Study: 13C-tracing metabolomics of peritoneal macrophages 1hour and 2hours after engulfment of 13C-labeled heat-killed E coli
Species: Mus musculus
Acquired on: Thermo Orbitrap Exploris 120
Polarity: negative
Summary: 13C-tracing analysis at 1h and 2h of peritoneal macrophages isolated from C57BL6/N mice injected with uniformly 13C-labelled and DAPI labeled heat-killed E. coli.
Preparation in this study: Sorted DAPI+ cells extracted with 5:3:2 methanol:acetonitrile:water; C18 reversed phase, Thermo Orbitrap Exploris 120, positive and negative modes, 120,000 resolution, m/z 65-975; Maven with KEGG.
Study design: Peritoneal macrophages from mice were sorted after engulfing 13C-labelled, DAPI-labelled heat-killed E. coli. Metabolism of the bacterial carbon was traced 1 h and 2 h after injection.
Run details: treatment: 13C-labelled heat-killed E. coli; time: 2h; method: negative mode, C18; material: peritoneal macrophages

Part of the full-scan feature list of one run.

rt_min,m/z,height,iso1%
3.55,395.239,9.6e4,-
3.55,539.326,9.5e4,-
3.56,798.557,1.4e5,-
3.56,753.547,1.0e5,-
3.56,393.312,1.0e5,-
3.56,481.115,9.0e4,-
3.56,611.330,7.9e4,-
3.56,615.371,7.6e4,-
3.56,681.578,7.5e4,-
3.56,368.274,8.6e4,-
3.56,899.624,6.5e4,-
3.57,572.328,4.9e5,-
3.57,757.524,4.6e5,-
3.57,365.279,4.1e5,-
3.57,289.070,2.1e5,-
3.57,91.317,1.9e5,-
3.57,511.340,1.2e5,-
3.57,277.058,8.5e4,-
3.57,523.350,2.0e5,-
3.57,68.174,1.9e5,-
3.57,402.142,1.3e5,-
3.57,339.231,1.3e5,-
3.57,70.816,1.2e5,-
3.57,525.201,1.2e5,-
3.57,799.554,1.1e5,-
3.57,365.238,9.6e4,-
3.57,240.081,9.0e4,-
3.57,692.471,8.1e4,-
3.58,445.372,5.4e5,39
3.58,567.536,3.3e5,55
3.58,367.256,3.2e5,-
3.58,589.469,3.1e5,51
3.58,108.902,1.6e5,-
3.58,509.342,1.4e5,-
3.58,156.866,1.2e5,-
3.58,329.270,9.6e4,-
3.58,575.248,9.6e4,-
3.58,439.301,1.5e5,-
3.58,134.891,9.5e4,-
3.58,691.565,8.5e4,-
3.59,754.552,2.1e5,-
3.59,343.220,1.4e5,-
3.59,348.093,9.9e4,-
3.59,513.303,9.6e4,-
3.59,759.661,9.0e4,-
3.59,311.982,8.0e4,-
3.59,112.999,1.3e5,-
3.59,705.580,1.2e5,-
3.59,728.560,1.0e5,-
3.59,837.547,1.0e5,-
3.59,726.500,7.9e4,-
3.59,365.279,5.2e5,-
3.59,756.530,5.0e5,-
3.59,509.387,4.2e5,-
3.59,525.374,3.5e5,-
3.59,75.284,3.5e5,-
3.59,345.168,3.5e5,-
3.59,681.553,3.1e5,-
3.59,713.426,2.5e5,54
3.59,735.538,2.2e5,-
3.59,91.317,2.1e5,-
3.59,367.248,1.9e5,-
3.59,736.530,1.9e5,-
3.59,127.341,1.7e5,-
3.59,121.016,1.3e5,-
3.59,650.521,1.3e5,-
3.59,680.576,1.1e5,-
3.59,770.570,8.6e4,-
3.60,770.528,5.7e5,-
3.60,349.091,3.5e5,-
3.60,581.401,2.9e5,-
3.60,275.071,2.5e5,-
3.60,365.284,2.2e5,-
3.60,824.647,1.8e5,-
3.60,583.399,1.4e5,-
3.60,538.396,1.2e5,-
3.60,337.018,1.1e5,-
3.60,110.899,1.0e5,-
3.60,877.509,9.1e4,-
3.60,737.496,8.8e4,-
3.60,445.256,8.8e4,-
3.60,179.910,1.3e5,-
3.60,685.463,1.3e5,55
3.60,411.288,1.2e5,-
3.60,411.234,7.8e4,-
3.61,217.854,1.3e5,-
3.61,80.975,1.2e5,-
3.61,365.240,9.5e4,-
3.61,782.566,9.2e4,-
3.61,529.297,8.4e4,-
3.61,283.260,2.1e5,-
3.61,547.235,1.2e5,-
3.62,309.280,4.5e5,25
3.62,369.268,4.3e5,-
3.62,885.550,1.1e5,-
3.62,727.548,1.1e5,-
3.62,791.403,9.5e4,-
3.62,814.516,8.1e4,-
3.62,403.138,3.4e5,-
3.62,367.246,2.7e5,-
3.62,160.038,1.3e5,-
3.62,147.959,1.2e5,-
3.62,366.217,1.1e5,-
3.62,734.436,1.1e5,-
3.62,97.328,9.7e4,-
3.62,761.515,7.5e4,-
3.63,822.651,2.5e5,-
3.63,344.170,2.3e5,-
3.63,96.922,1.4e5,-
3.63,699.980,8.6e4,-
3.63,847.562,8.6e4,-
3.63,375.302,8.2e4,-
3.63,147.019,7.9e4,-
3.63,197.077,7.4e4,-
3.63,723.981,6.7e4,-
3.63,365.280,3.6e5,-
3.63,437.305,2.8e5,-
3.63,291.067,1.4e5,-
3.63,281.129,1.1e5,-
3.63,703.594,8.3e4,-
3.63,395.239,8.0e4,-
3.64,80.917,6.2e5,-
3.64,279.047,4.4e5,-
3.64,97.328,1.1e5,-
3.64,725.532,1.1e5,-
3.64,151.874,1.1e5,-
3.64,493.188,1.1e5,-
3.64,677.449,8.8e4,-
3.64,445.247,7.9e4,-
3.64,548.425,7.6e4,-
3.64,419.169,7.3e4,-
3.64,275.050,7.2e4,-
3.64,753.547,1.2e5,-
3.64,336.966,9.1e4,-
3.64,423.145,8.2e4,-
3.64,227.202,7.0e4,-
3.64,369.268,3.3e5,-
3.64,116.926,3.1e5,-
3.64,367.246,2.2e5,-
3.64,348.093,9.5e4,-
3.64,595.369,7.8e4,-
3.64,418.344,7.7e4,-
3.65,134.897,2.3e5,-
3.65,127.341,1.5e5,-
3.65,160.937,1.5e5,-
3.65,850.646,1.0e5,-
3.65,702.543,9.6e4,-
3.65,671.350,7.4e4,-
3.65,371.138,1.5e5,-
3.65,705.582,1.4e5,-
3.66,159.939,5.7e5,13
3.66,524.381,3.3e5,-
3.66,91.317,1.8e5,-
3.66,383.257,1.1e5,-
3.66,799.554,1.0e5,-
3.66,682.591,8.8e4,-
3.66,343.181,8.3e4,-
3.66,251.096,7.7e4,-
3.66,870.579,6.4e4,-
3.66,216.854,4.2e5,-
3.66,734.534,4.1e5,-
3.66,367.256,3.0e5,-
3.66,681.544,2.0e5,-
3.66,669.299,1.5e5,-
3.66,341.168,1.5e5,-
3.66,851.494,1.2e5,-
3.66,381.240,1.2e5,-
3.66,337.019,9.2e4,-
3.67,83.025,3.1e5,-
3.67,537.394,2.8e5,-
3.67,114.949,1.7e5,-
3.67,268.059,1.5e5,-
3.67,551.363,1.3e5,-
3.67,715.423,1.1e5,-
3.67,793.558,6.9e4,-
3.67,100.934,1.1e5,-
3.67,110.899,1.1e5,-
3.67,657.456,1.0e5,-
3.68,156.945,2.7e5,-
3.68,611.384,2.2e5,-
3.68,818.528,1.7e5,-
3.68,746.561,1.4e5,-
3.68,293.176,1.0e5,-
3.68,797.548,3.5e5,-
3.68,509.342,2.3e5,-
3.68,852.505,1.6e5,-
3.68,611.329,1.4e5,-
3.68,774.636,1.3e5,-
3.68,248.582,1.1e5,-
3.68,505.375,1.0e5,-
3.68,761.561,9.5e4,-
3.68,594.376,3.6e5,-
3.68,828.568,3.0e5,-
3.68,369.269,3.0e5,-
3.68,201.957,2.5e5,-
3.68,287.994,2.5e5,-
3.68,823.564,1.6e5,-
3.68,774.544,1.4e5,-
3.68,187.061,1.3e5,-
3.69,747.517,6.6e5,-
